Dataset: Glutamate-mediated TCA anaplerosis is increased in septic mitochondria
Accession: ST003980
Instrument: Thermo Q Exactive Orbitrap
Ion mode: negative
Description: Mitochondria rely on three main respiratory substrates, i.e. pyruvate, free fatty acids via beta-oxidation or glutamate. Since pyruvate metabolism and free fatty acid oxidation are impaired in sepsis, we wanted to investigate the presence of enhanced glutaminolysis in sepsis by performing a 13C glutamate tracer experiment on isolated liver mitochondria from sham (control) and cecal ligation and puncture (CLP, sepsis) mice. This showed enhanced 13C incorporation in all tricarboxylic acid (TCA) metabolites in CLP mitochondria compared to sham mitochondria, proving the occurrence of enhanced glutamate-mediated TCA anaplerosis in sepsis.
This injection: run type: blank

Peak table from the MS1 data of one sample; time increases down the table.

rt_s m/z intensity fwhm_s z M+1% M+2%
1987 838.558 3.2e5 143 - - -
1987 610.591 2.4e5 20 - - -
1987 731.066 2.1e5 114 1 61 -
1987 407.312 2.0e5 2 - - -
1987 346.287 9.4e5 4 - - -
1987 859.531 5.6e5 28 - - -
1987 469.403 2.4e5 9 - - -
1987 863.560 2.0e5 45 - - -
1988 413.376 3.6e5 10 1 31 -
1989 301.218 5.3e5 9 1 21 -
1989 407.312 2.2e5 3 - - -
1989 408.397 1.9e5 14 - - -
1989 213.075 1.6e5 12 - - -
1989 764.523 4.9e5 171 - - -
1990 396.350 2.3e5 16 - - -
1990 346.287 1.0e6 23 - - -
1990 336.328 2.0e5 14 - - -
1990 545.475 1.8e5 42 - - -
1991 844.603 3.5e5 123 - - -
1991 407.311 1.8e5 9 - - -
1991 708.497 1.5e5 120 - - -
1991 790.559 2.4e5 136 - - -
1992 465.327 1.5e5 156 - - -
1993 673.097 6.4e5 108 - - -
1993 490.280 1.6e5 17 - - -
1994 883.530 1.3e6 35 - - -
1994 429.371 3.5e5 18 - - -
1994 520.427 2.4e5 26 - - -
1994 482.425 2.4e5 18 - - -
1994 309.292 2.0e5 19 - - -
1994 640.528 1.9e5 18 - - -
1994 624.533 1.5e5 15 - - -
1995 540.440 8.9e5 19 1 33 -
1995 517.399 4.2e5 13 - - -
1995 518.393 4.2e5 16 1 34 -
1995 860.535 3.2e5 28 - - -
1995 279.225 1.9e5 5 - - -
1995 650.549 1.9e5 14 - - -
1996 884.534 6.6e5 35 - - -
1996 281.241 5.1e5 8 - - -
